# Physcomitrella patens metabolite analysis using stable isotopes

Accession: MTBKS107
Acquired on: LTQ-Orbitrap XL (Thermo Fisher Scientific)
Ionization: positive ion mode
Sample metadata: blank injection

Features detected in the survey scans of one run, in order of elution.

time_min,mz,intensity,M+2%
3.00,215.128,3.0e3,-
3.05,288.217,3.1e3,-
3.09,119.082,5.5e3,-
3.13,578.217,3.9e3,-
3.13,194.139,3.8e3,-
3.18,190.995,3.4e3,-
3.18,274.007,3.2e3,-
3.22,198.387,4.3e3,-
3.26,110.522,3.8e3,-
3.31,195.091,3.0e3,-
3.44,278.233,3.1e3,-
3.53,233.980,1.2e4,-
3.61,478.279,3.6e3,-
3.61,137.096,2.8e3,-
3.83,195.993,1.2e4,-
3.83,204.985,4.7e3,-
3.83,578.084,2.9e3,-
3.88,578.122,3.4e3,-
3.88,232.985,2.9e3,-
3.88,578.003,2.8e3,-
3.92,183.138,3.9e3,-
3.92,209.006,3.1e3,-
3.96,232.154,1.3e4,-
3.96,205.107,3.9e3,-
4.05,190.995,4.1e3,-
4.05,182.982,3.4e3,-
4.05,254.009,3.2e3,-
4.09,309.227,2.9e3,-
4.27,253.216,2.9e3,-
4.31,231.159,3.2e3,-
4.35,217.957,5.1e3,-
4.40,370.226,5.7e3,-
4.40,232.975,3.3e3,-
4.40,252.011,2.9e3,-
4.48,195.993,1.2e4,-
4.53,163.940,6.7e3,-
4.53,135.945,5.2e3,-
4.53,443.215,4.4e3,-
4.53,163.000,3.4e3,-
4.53,213.112,2.8e3,-
4.57,194.042,7.9e3,-
4.57,190.995,6.6e3,-
4.57,179.107,3.0e3,-
4.62,222.037,3.6e3,-
4.66,151.035,9.2e3,-
4.66,112.018,7.0e3,-
4.66,198.382,4.5e3,-
4.66,251.050,4.3e3,-
4.66,271.917,4.3e3,-
4.66,143.959,3.1e3,-
4.66,314.010,3.0e3,-
4.70,171.992,1.3e4,-
4.70,149.953,1.1e4,-
4.70,186.981,1.0e4,-
4.70,181.988,9.7e3,-
4.70,143.997,8.5e3,-
4.70,184.003,6.7e3,-
4.70,185.023,6.3e3,-
4.70,153.949,4.4e3,-
4.70,194.975,4.3e3,-
4.70,142.976,3.9e3,-
4.70,578.014,3.7e3,-
4.70,170.552,3.6e3,-
4.70,201.976,2.9e3,-
4.70,110.009,2.8e3,-
4.75,209.024,1.1e4,-
4.75,192.976,6.7e3,-
4.75,151.950,6.0e3,-
4.79,134.987,7.7e3,-
4.83,578.233,2.8e3,-
4.88,232.022,8.1e3,-
4.92,195.993,1.2e4,-
4.92,234.170,3.8e3,-
4.92,578.311,2.8e3,-
4.96,237.019,7.8e3,-
4.96,127.075,2.9e3,-
5.09,181.011,7.4e3,-
5.27,413.266,1.1e4,-
5.27,156.077,4.1e3,-
5.31,141.956,3.7e3,-
5.31,182.981,3.7e3,-
5.31,195.084,2.9e3,-
5.31,232.975,2.9e3,-
5.45,195.091,5.6e3,-
5.45,187.960,3.4e3,-
5.53,306.939,3.0e3,-
5.58,215.164,3.3e3,-
5.67,106.050,6.1e3,-
5.67,195.085,3.8e3,-
5.67,232.985,3.3e3,-
5.67,182.982,3.3e3,-
5.67,578.114,3.2e3,-
5.75,285.242,2.8e3,-
5.84,178.028,8.7e3,-
5.84,235.153,4.4e3,-
5.84,343.207,3.7e3,-
5.84,131.930,3.4e3,-
5.84,251.986,3.3e3,-
5.84,578.010,3.1e3,-
5.84,143.070,3.0e3,-
5.88,172.956,8.3e3,-
5.93,198.379,3.8e3,-
5.97,255.030,4.9e3,-
6.10,196.038,3.4e3,-
6.19,370.226,9.0e3,-
6.19,802.440,5.3e3,-
6.19,586.333,3.9e3,-
6.24,194.941,3.5e3,-
6.24,239.201,2.9e3,-
6.24,123.117,2.8e3,-
6.28,198.382,4.2e3,-
6.28,228.034,2.8e3,-
6.41,232.985,3.1e3,-
6.46,321.012,4.5e3,-
6.50,192.979,6.1e3,-
6.50,288.253,2.9e3,-
6.54,360.150,1.3e4,-
6.54,136.953,7.2e3,-
6.54,141.957,4.4e3,-
6.54,195.091,3.6e3,-
6.54,213.112,2.9e3,-
6.59,260.975,8.9e3,-
6.63,219.949,7.3e3,-
6.63,154.131,3.4e3,-
6.63,164.948,2.8e3,-
6.67,146.938,9.1e3,-
6.67,245.045,8.7e3,-
6.72,237.977,8.4e3,-
6.72,265.972,6.7e3,-
6.72,255.988,4.1e3,-
6.80,199.169,5.4e3,-
6.89,118.086,1.0e4,-
6.89,102.128,9.9e3,-
6.89,237.959,3.2e3,-
6.93,205.086,6.6e3,-
6.93,306.999,4.1e3,-
6.93,283.983,3.3e3,-
6.93,328.082,3.1e3,-
6.98,190.988,1.4e4,-
6.98,177.956,1.3e4,-
6.98,170.982,1.3e4,-
6.98,128.951,1.1e4,-
6.98,193.989,8.1e3,-
6.98,269.045,7.2e3,-
6.98,318.907,6.1e3,-
6.98,205.003,5.7e3,-
6.98,218.982,5.6e3,-
6.98,269.211,5.2e3,-
6.98,419.182,4.5e3,-
6.98,303.884,3.5e3,-
6.98,205.962,3.5e3,-
6.98,126.971,3.4e3,-
6.98,283.017,3.3e3,-
6.98,267.196,3.2e3,-
6.98,188.627,2.9e3,-
7.02,164.030,1.1e4,-
7.02,155.143,1.0e4,-
7.02,178.964,9.8e3,-
7.02,280.162,9.5e3,-
7.02,464.374,9.5e3,-
7.02,171.992,7.1e3,-
7.02,151.035,7.1e3,-
7.02,198.383,6.3e3,-
7.02,142.966,5.6e3,-
7.02,185.117,5.5e3,-
7.02,300.087,5.1e3,-
7.02,299.258,4.5e3,-
7.02,346.093,4.4e3,-
7.02,172.974,4.3e3,-
7.02,155.029,4.3e3,-
7.02,328.093,4.2e3,-
7.02,213.185,3.7e3,-
7.02,261.149,3.4e3,-
7.02,344.316,3.3e3,-
7.02,311.030,3.3e3,-
7.02,334.332,3.3e3,-
7.02,188.629,3.2e3,-
7.02,285.242,3.0e3,-
7.02,188.629,3.0e3,-
7.02,286.201,3.0e3,-
7.02,276.181,2.9e3,-
7.06,171.102,7.7e3,-
7.06,181.029,7.3e3,-
7.06,172.956,6.7e3,-
7.06,214.988,6.5e3,-
7.06,163.061,5.9e3,-
7.06,223.021,5.5e3,-
7.06,274.076,4.8e3,-
7.06,364.324,4.7e3,-
7.06,163.042,4.1e3,-
7.06,110.009,3.7e3,-
7.06,241.180,3.7e3,-
7.06,188.623,3.7e3,-
7.06,188.627,2.9e3,-
7.06,472.687,2.8e3,-
7.06,320.094,2.8e3,-
7.10,365.152,4.2e3,-
7.10,242.139,3.1e3,-
7.15,168.983,9.4e3,-
7.15,161.469,4.0e3,-
